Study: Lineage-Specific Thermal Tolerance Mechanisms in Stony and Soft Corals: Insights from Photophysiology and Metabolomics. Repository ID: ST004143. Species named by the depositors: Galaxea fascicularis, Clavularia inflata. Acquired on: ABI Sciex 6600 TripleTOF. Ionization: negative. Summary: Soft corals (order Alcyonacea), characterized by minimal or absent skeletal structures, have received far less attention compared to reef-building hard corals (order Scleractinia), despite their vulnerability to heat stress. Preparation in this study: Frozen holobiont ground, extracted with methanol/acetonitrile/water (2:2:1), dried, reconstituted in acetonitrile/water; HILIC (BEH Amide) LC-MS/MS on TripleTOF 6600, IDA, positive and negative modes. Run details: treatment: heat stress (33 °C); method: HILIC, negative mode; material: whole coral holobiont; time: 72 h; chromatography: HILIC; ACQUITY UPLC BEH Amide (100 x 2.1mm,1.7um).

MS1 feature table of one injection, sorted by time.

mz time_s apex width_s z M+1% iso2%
163.049 101 2.4e3 40 - - -
527.249 102 3.4e3 9 - - -
223.027 102 3.3e3 84 - - -
599.333 102 2.7e3 5 - - -
197.020 102 2.3e3 70 - - -
197.117 102 2.1e3 6 - - -
862.613 102 2.0e3 5 - - -
864.559 102 1.8e3 9 - - -
747.509 103 3.1e3 12 - - -
225.034 103 2.6e3 30 - - -
478.288 103 2.3e3 5 - - -
319.154 103 1.8e3 11 - - -
327.156 103 1.5e3 7 - - -
537.302 103 1.3e4 10 1 29 -
221.066 103 1.2e4 55 - - -
187.097 103 1.1e4 5 - - -
287.076 103 9.5e3 15 - - -
527.287 103 9.2e3 11 - - -
699.385 103 6.5e3 3 - - -
600.297 103 5.1e3 17 1 60 -
807.485 103 4.7e3 14 1 57 -
331.138 103 4.1e3 6 - - -
125.097 103 3.3e3 6 - - -
269.096 103 3.2e3 4 - - -
902.564 103 3.0e3 11 - - -
517.330 103 2.9e3 9 - - -
903.561 103 2.8e3 11 - - -
180.066 103 2.7e3 10 - - -
934.553 103 2.6e3 15 - - -
515.317 104 1.3e4 11 1 28 -
597.321 104 9.0e3 8 1 36 -
697.373 104 8.3e3 5 1 27 -
551.286 104 6.9e3 22 - - -
553.290 104 4.8e3 7 - - -
930.598 104 4.2e3 9 - - -
765.488 104 4.1e3 7 - - -
151.075 104 4.0e3 5 - - -
186.022 104 3.6e3 9 - - -
349.148 104 2.8e3 4 - - -
679.366 104 2.7e3 5 - - -
577.351 104 2.7e3 6 - - -
376.148 104 2.6e3 19 - - -
279.120 104 2.6e3 19 - - -
845.502 104 2.1e3 14 - - -
575.335 105 1.0e4 8 1 35 -
578.311 105 4.9e3 9 - - -
239.064 105 4.2e3 24 - - -
825.583 105 4.1e3 4 - - -
681.375 105 2.9e3 5 - - -
355.078 105 2.5e3 11 - - -
540.274 105 2.4e3 3 - - -
908.550 105 2.4e3 5 - - -
277.107 105 2.2e4 5 1 26 -
265.109 105 2.1e4 4 1 19 -
414.206 105 2.3e3 4 - - -
253.092 106 1.9e4 20 - - -
170.996 106 1.5e4 21 - - -
391.209 106 1.4e4 30 - - -
624.424 106 1.2e4 21 1 41 -
273.185 106 1.2e4 10 1 18 -
492.319 106 8.3e3 8 - - -
585.209 106 8.1e3 10 1 33 -
531.261 106 4.6e3 5 - - -
552.339 106 4.5e3 7 - - -
221.117 106 4.4e3 14 - - -
528.289 106 2.7e3 8 - - -
661.352 106 2.5e3 9 - - -
450.259 106 2.4e3 5 - - -
395.296 106 2.0e3 5 - - -
984.571 106 1.7e3 7 - - -
315.194 107 2.5e4 4 1 23 -
523.255 107 1.9e4 10 - - -
613.227 107 1.4e4 13 1 52 29
224.031 107 1.2e4 51 - - -
824.651 107 1.2e4 6 1 49 -
339.142 107 7.1e3 15 - - -
558.288 107 6.7e3 10 - - -
591.277 107 4.4e3 9 - - -
227.128 107 3.4e3 6 - - -
928.572 107 3.0e3 5 - - -
239.127 107 2.9e3 29 - - -
292.065 107 2.7e3 10 - - -
697.328 107 2.7e3 6 - - -
540.269 107 2.4e3 3 - - -
528.295 107 2.4e3 6 - - -
291.121 107 1.7e3 13 - - -
613.279 107 1.5e4 11 1 32 -
355.246 107 1.0e4 4 - - -
319.226 107 9.4e3 4 - - -
549.319 107 8.8e3 7 - - -
594.286 107 7.9e3 4 - - -
1021.553 107 7.3e3 14 1 47 -
271.204 107 4.7e3 5 - - -
596.302 107 4.7e3 5 - - -
397.254 107 4.3e3 11 - - -
490.305 107 3.5e3 12 - - -
653.312 107 2.5e3 9 - - -
382.097 107 2.2e3 10 - - -
402.139 107 2.0e3 5 - - -
222.072 107 1.6e3 9 - - -
